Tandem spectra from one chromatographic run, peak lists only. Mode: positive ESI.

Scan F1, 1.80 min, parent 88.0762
m/z,rel. int.
55.019,2
60.046,2
70.066,24
72.045,15
88.077,100

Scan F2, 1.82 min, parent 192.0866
m/z,rel. int.
59.050,2
102.056,100
103.040,4
103.059,3
114.056,2
132.066,23
146.082,3
174.077,4
192.087,20

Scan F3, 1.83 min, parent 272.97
m/z,rel. int.
153.066,2
171.077,6
174.112,3
195.139,58
196.142,12
225.088,7
241.065,18
245.097,2
255.160,100
256.163,29
272.971,39

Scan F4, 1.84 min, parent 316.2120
m/z,rel. int.
62.061,2
81.071,1
102.092,32
103.095,1
115.040,1
123.117,7
128.108,1
159.066,1
176.092,3
184.170,1
216.124,11
217.127,1
316.213,100

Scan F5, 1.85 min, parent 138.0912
m/z,rel. int.
59.050,1
69.071,1
79.055,1
81.071,1
82.066,1
93.071,1
95.061,1
95.086,1
96.045,2
96.081,1
103.076,1
110.061,2
120.045,1
120.082,1
121.029,1
121.077,2
121.102,1
123.069,2
127.051,1
138.092,100

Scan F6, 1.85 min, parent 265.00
m/z,rel. int.
223.978,41
237.993,2
241.988,100
256.004,33

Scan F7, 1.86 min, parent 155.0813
m/z,rel. int.
67.055,3
71.050,5
81.071,3
85.077,3
86.061,8
95.061,18
96.045,15
109.102,4
110.061,3
113.035,3
113.072,10
123.056,3
124.040,3
126.056,10
131.962,4
136.076,3
137.071,5
138.056,6
138.079,21
141.066,8
149.972,7
155.082,100

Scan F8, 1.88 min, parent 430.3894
m/z,rel. int.
86.097,2
311.295,84
312.299,10
430.391,100

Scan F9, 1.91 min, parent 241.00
m/z,rel. int.
60.046,13
105.034,11
120.045,16
123.117,4
139.915,3
181.027,3
181.098,3
196.967,3
205.159,3
209.060,12
213.993,100
223.111,4
223.134,8
223.170,3
223.978,54
232.004,74

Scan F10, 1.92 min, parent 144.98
m/z,rel. int.
62.930,11
86.097,5
103.956,7
121.967,100
144.983,5

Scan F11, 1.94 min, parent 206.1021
m/z,rel. int.
56.050,2
59.050,2
82.066,4
84.045,8
86.061,4
88.040,16
94.030,3
102.056,100
103.059,3
110.061,3
116.071,59
120.066,2
126.056,8
128.071,4
144.066,4
146.082,14
149.024,5
162.077,67
163.080,3
174.077,13
188.092,12
206.103,87

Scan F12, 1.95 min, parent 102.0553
m/z,rel. int.
56.051,21
60.045,2
74.025,100
74.061,57
84.045,19
85.029,8
102.056,64

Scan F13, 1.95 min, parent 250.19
m/z,rel. int.
200.147,6
223.978,75
241.988,100
250.192,8

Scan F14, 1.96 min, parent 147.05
m/z,rel. int.
61.012,29
64.928,9
86.097,24
87.027,58
87.101,3
88.031,2
88.077,3
91.022,3
105.038,4
105.955,7
119.017,3
119.086,2
120.066,2
121.967,2
123.965,100
147.047,23

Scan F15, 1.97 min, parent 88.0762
m/z,rel. int.
60.046,2
68.051,1
70.066,25
72.045,10
88.077,100

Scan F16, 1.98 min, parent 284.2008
m/z,rel. int.
74.097,15
114.962,4
119.050,2
133.065,24
202.108,2
211.112,100
212.116,9
284.202,56

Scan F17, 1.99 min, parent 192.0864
m/z,rel. int.
102.056,100
103.040,4
103.059,3
114.056,2
132.066,22
146.082,2
174.077,3
192.087,20

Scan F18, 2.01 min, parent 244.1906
m/z,rel. int.
81.071,1
85.066,2
86.097,4
87.045,4
102.092,3
104.071,6
123.118,2
143.094,1
144.102,24
145.106,1
163.149,2
180.175,3
181.098,3
181.159,2
188.128,2
193.140,2
198.185,2
208.170,1
213.070,1
226.181,30
227.184,3
244.191,100

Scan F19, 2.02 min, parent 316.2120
m/z,rel. int.
62.061,2
102.092,50
103.095,1
115.040,1
116.108,1
123.117,11
128.108,2
184.171,2
316.213,100

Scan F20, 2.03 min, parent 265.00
m/z,rel. int.
61.012,4
102.056,6
146.045,4
204.070,10
206.085,3
216.088,4
223.978,47
241.988,100
256.004,33

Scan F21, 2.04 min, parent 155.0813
m/z,rel. int.
55.055,2
58.066,2
67.055,10
81.071,3
85.077,2
86.061,9
95.061,25
95.086,3
96.045,15
109.102,7
113.035,5
113.072,13
123.056,5
124.040,3
131.962,3
136.076,1
137.071,5
138.056,2
138.079,24
141.066,7
149.972,5
155.082,100

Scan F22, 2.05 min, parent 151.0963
m/z,rel. int.
58.066,4
59.074,6
89.061,100
90.064,3
105.071,3
107.071,4
109.066,3
120.045,2
133.065,8
133.086,3
134.061,38
151.097,2

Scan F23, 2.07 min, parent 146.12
m/z,rel. int.
61.012,2
62.930,3
64.928,5
86.097,100
87.027,4
87.101,4
105.955,4
121.967,17
122.970,2
123.965,51
146.118,6

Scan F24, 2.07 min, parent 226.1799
m/z,rel. int.
67.055,4
81.071,10
83.086,7
86.097,3
93.071,3
95.086,8
97.066,4
97.102,4
107.086,6
111.081,4
112.076,4
121.102,6
125.097,3
163.149,20
167.071,4
173.134,8
180.175,34
181.159,8
181.179,3
198.186,10
208.170,6
226.181,100

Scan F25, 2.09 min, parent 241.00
m/z,rel. int.
60.046,15
86.097,2
89.061,3
103.076,2
128.071,2
139.915,4
195.151,48
196.967,6
198.113,7
205.123,3
209.059,8
213.993,100
223.110,3
223.131,3
223.978,50
232.004,70

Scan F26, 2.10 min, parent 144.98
m/z,rel. int.
62.930,11
86.097,23
103.956,7
121.967,100
144.983,5

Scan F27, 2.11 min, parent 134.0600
m/z,rel. int.
53.040,1
56.051,1
73.066,1
74.061,7
79.055,8
91.055,16
95.050,1
102.056,1
105.034,1
106.066,28
107.050,1
107.069,2
109.065,2
116.050,11
119.061,1
124.052,2
132.045,1
134.061,100

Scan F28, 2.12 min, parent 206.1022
m/z,rel. int.
56.051,2
59.050,3
82.066,4
84.045,8
86.061,4
88.040,18
94.030,4
102.056,100
103.059,3
110.061,3
116.071,63
126.056,9
128.071,3
144.066,4
146.082,17
162.077,72
163.080,3
174.077,14
188.092,14
206.103,88

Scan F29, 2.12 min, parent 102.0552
m/z,rel. int.
56.051,20
74.025,100
74.061,56
84.045,21
85.029,8
102.056,63

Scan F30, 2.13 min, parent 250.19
m/z,rel. int.
59.050,2
102.092,3
116.108,3
123.117,3
200.147,4
223.978,73
241.988,100
250.192,13

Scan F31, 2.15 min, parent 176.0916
m/z,rel. int.
60.045,5
68.050,3
69.034,2
72.045,13
84.045,2
96.045,12
98.061,6
109.076,3
114.055,2
116.071,5
126.055,7
128.071,13
144.066,100
145.029,6
145.070,5
149.024,16
157.077,2
158.082,6
158.118,6
176.093,25

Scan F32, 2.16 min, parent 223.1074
m/z,rel. int.
59.050,4
85.029,7
88.040,13
94.066,34
99.045,9
102.056,31
113.024,39
118.066,7
120.045,9
136.076,100
146.061,35
149.024,20
159.066,13
163.087,10
164.071,13
174.056,30
177.056,12
178.087,4
205.008,13
205.050,21
206.082,52
223.111,15

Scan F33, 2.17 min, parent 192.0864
m/z,rel. int.
102.056,100
103.040,5
103.059,3
132.066,23
146.082,3
174.077,3
192.087,19

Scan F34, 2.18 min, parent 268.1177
m/z,rel. int.
60.045,3
72.045,92
74.061,4
86.061,2
98.985,2
102.056,11
137.060,15
163.076,3
177.056,4
179.071,5
191.071,5
203.071,3
204.103,2
205.086,4
220.098,4
221.082,7
232.097,6
250.108,14
250.989,13
268.119,100

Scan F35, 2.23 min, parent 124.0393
m/z,rel. int.
68.050,1
80.050,3
81.071,1
96.045,5
107.061,1
111.021,4
112.040,18
113.035,1
113.043,1
124.040,100

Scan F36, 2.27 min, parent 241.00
m/z,rel. int.
59.050,2
60.045,14
123.117,2
139.050,3
139.915,6
150.056,8
153.066,12
181.061,11
195.151,3
196.966,3
198.113,3
205.123,2
209.059,10
211.112,6
213.993,100
223.072,3
223.147,3
223.169,2
223.977,52
224.165,2
232.004,59

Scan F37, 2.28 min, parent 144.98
m/z,rel. int.
62.930,11
72.045,2
85.066,2
87.045,7
95.061,2
103.956,7
121.967,100
144.983,5

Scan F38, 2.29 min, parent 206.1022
m/z,rel. int.
84.045,7
86.061,5
88.040,13
100.040,5
102.056,73
116.053,8
116.071,36
118.050,5
126.055,6
128.035,9
136.062,11
144.066,6
146.045,8
146.082,13
149.024,13
160.061,5
162.077,48
174.040,10
174.077,10
188.056,6
188.093,9
206.104,100

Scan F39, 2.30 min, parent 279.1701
m/z,rel. int.
57.071,8
86.097,17
99.056,3
120.081,100
121.085,5
132.102,6
149.024,61
150.027,3
166.087,4
189.113,2
205.086,2
208.097,3
227.128,6
233.166,4
245.139,7
256.004,4
279.171,21

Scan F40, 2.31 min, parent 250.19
m/z,rel. int.
102.092,6
116.108,5
121.065,2
123.117,5
223.977,74
241.988,100
250.191,22

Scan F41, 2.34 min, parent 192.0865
m/z,rel. int.
102.056,100
103.040,5
103.059,3
114.056,2
132.066,23
146.082,3
160.061,2
174.077,4
192.087,21

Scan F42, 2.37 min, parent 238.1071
m/z,rel. int.
59.050,8
60.045,3
72.045,63
74.061,4
86.061,3
87.045,21
89.061,10
102.056,7
103.040,22
107.050,11
133.086,7
134.061,3
149.060,7
175.076,7
190.087,7
192.103,6
202.087,4
203.128,4
206.104,4
220.098,15
220.134,4
238.108,100

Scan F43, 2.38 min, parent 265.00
m/z,rel. int.
59.050,3
100.077,2
120.081,5
131.071,3
147.048,10
160.079,3
206.085,17
208.098,4
220.101,6
223.978,43
241.988,100
248.095,3
256.004,33

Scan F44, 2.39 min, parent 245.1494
m/z,rel. int.
70.066,38
74.061,100
84.045,9
86.061,11
86.097,63
88.040,19
88.077,8
97.102,9
98.097,9
118.087,22
125.097,21
132.102,49
144.102,49
155.118,10
181.099,8
181.127,15
189.113,30
199.145,49
201.124,26
227.143,26
228.087,13
245.153,89

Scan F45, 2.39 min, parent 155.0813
m/z,rel. int.
58.066,11
61.012,2
67.055,2
85.077,3
86.061,8
95.061,20
96.045,12
109.066,2
109.077,3
109.102,2
110.061,2
113.072,11
114.055,2
123.056,4
124.040,2
131.962,3
137.071,6
138.056,2
138.079,23
141.066,3
149.973,4
155.082,100

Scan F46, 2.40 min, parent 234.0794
m/z,rel. int.
61.012,22
87.027,21
97.029,19
102.056,8
102.092,12
114.056,17
115.040,14
124.076,45
140.071,25
156.066,13
158.081,10
168.066,14
170.064,28
172.080,100
173.083,8
174.059,12
175.061,9
186.077,57
206.085,20
216.070,10
217.108,10
234.080,31

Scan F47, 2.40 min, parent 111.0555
m/z,rel. int.
55.055,1
56.051,2
67.055,1
69.046,2
69.071,1
70.041,2
82.054,1
83.061,25
93.046,8
93.058,1
111.056,100

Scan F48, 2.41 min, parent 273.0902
m/z,rel. int.
142.050,8
153.066,2
170.045,3
171.077,2
207.077,1
213.070,2
223.055,1
225.088,4
227.085,1
241.065,49
242.068,4
245.096,2
255.081,2
273.091,100

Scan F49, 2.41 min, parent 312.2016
m/z,rel. int.
59.050,4
91.055,7
103.040,100
104.043,3
116.071,4
117.092,3
120.082,7
149.024,4
161.081,12
219.123,5
295.176,20

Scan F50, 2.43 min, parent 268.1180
m/z,rel. int.
60.045,4
72.045,98
74.061,5
86.061,3
102.056,12
137.060,18
147.044,2
163.076,3
175.076,3
177.055,4
179.071,6
191.071,5
203.071,3
205.087,5
220.098,6
221.081,8
232.098,6
250.108,13
268.119,100

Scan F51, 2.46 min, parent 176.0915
m/z,rel. int.
60.045,5
68.050,3
72.045,12
96.045,14
98.061,6
114.056,3
116.071,4
126.055,8
128.071,11
135.045,2
144.066,100
145.070,4
149.024,3
158.082,4
176.092,22

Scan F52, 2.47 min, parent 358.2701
m/z,rel. int.
86.097,83
87.101,3
132.102,3
191.107,6
199.181,96
200.184,6
227.176,100
228.179,8
245.187,18
358.271,16

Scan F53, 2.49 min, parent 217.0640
m/z,rel. int.
86.097,3
97.066,2
111.045,5
121.041,2
129.055,3
139.051,39
153.066,100
154.071,4
155.071,10
167.028,7
173.081,13
185.038,12
199.054,2
199.090,11
217.065,19

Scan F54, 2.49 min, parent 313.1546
m/z,rel. int.
91.055,27
103.040,13
120.081,100
121.085,5
149.024,13
166.087,11
295.176,3
313.155,18

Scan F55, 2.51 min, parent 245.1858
m/z,rel. int.
86.097,100
87.101,3
132.066,2
132.102,5
181.098,4
199.181,3
245.187,13

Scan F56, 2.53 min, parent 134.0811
m/z,rel. int.
56.051,29
60.045,2
74.061,100
75.064,3
88.076,3
102.056,5
106.087,3
116.071,17
134.082,18

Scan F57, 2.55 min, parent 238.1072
m/z,rel. int.
60.045,4
72.045,100
74.061,5
86.061,4
102.056,11
103.040,3
107.050,18
114.056,2
121.066,2
147.044,3
149.060,8
161.060,3
175.076,4
190.087,8
192.103,6
202.087,6
220.097,17
238.108,92

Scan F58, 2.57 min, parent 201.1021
m/z,rel. int.
102.092,1
112.064,1
114.056,1
126.080,1
130.066,3
137.071,27
138.075,1
158.097,1
168.103,1
169.061,1
173.071,1
182.154,1
184.100,11
201.103,100

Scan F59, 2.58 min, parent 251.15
m/z,rel. int.
59.050,7
117.055,11
192.070,3
223.978,78
241.988,100

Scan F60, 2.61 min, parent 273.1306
m/z,rel. int.
171.077,1
194.118,1
223.054,4
225.089,2
241.065,33
242.068,3
273.132,100

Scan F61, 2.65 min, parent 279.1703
m/z,rel. int.
57.071,10
86.097,100
87.101,3
120.082,34
149.024,78
150.027,3
166.087,13
167.035,2
233.166,3
256.003,4
279.172,18

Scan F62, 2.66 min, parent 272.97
m/z,rel. int.
223.055,8
225.088,3
241.065,100
242.067,4
272.971,18

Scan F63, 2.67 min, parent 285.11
m/z,rel. int.
60.046,32
109.066,9
131.050,8
133.029,8
133.066,6
135.044,8
137.060,100
143.050,6
149.060,13
152.047,6
161.060,5
167.071,11
175.076,9
177.055,10
191.071,6
195.090,60
204.079,29
224.093,30
237.100,12
254.104,11
255.110,5
268.082,8

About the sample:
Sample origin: Avena barbata
MS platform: Q Exactive
Preparation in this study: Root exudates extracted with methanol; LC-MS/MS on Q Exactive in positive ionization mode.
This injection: setting: hydroponic culture; extract: methanol; material: root exudate; method: positive mode, MS/MS, Q Exactive; time: 6 weeks
Project: Avena barbata exudates at different growth stages
